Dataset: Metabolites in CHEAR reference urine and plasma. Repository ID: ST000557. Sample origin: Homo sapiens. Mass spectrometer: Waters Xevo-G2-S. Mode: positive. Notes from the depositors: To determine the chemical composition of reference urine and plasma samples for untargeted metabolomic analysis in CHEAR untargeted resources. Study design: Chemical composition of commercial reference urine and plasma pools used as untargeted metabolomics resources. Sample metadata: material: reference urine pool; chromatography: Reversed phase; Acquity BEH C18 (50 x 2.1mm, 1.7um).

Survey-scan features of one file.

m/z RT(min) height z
431.135 5.43 1.5e4 -
155.073 5.43 2.5e3 -
413.094 5.43 1.7e3 -
390.107 5.45 4.8e4 1
445.161 5.45 1.3e4 -
422.086 5.45 1.0e4 -
436.187 5.45 6.0e3 -
154.065 5.45 3.6e3 -
392.072 5.45 3.3e3 -
400.088 5.45 2.9e3 -
170.096 5.45 2.8e3 -
445.139 5.45 2.8e3 -
182.988 5.45 2.8e3 -
384.123 5.46 4.3e3 -
253.067 5.46 3.8e3 -
335.139 5.48 2.9e4 -
384.137 5.48 4.9e3 -
392.197 5.50 2.6e4 -
468.165 5.50 3.9e3 -
414.177 5.51 9.2e3 -
158.960 5.51 1.7e3 -
519.071 5.55 5.3e3 1
501.107 5.55 3.6e3 -
102.031 5.57 2.9e3 -
519.056 5.57 2.4e3 -
351.134 5.60 9.2e3 -
122.548 5.60 3.5e3 -
351.152 5.60 2.7e3 -
279.116 5.62 1.7e4 -
328.245 5.62 4.1e3 -
406.093 5.62 2.3e3 -
250.176 5.62 1.7e3 -
429.108 5.64 2.6e4 1
360.098 5.64 1.7e4 1
345.087 5.64 7.2e3 -
251.060 5.64 4.1e3 -
288.022 5.64 3.5e3 -
253.063 5.64 1.8e3 -
791.228 5.64 1.6e3 -
397.125 5.66 9.2e3 -
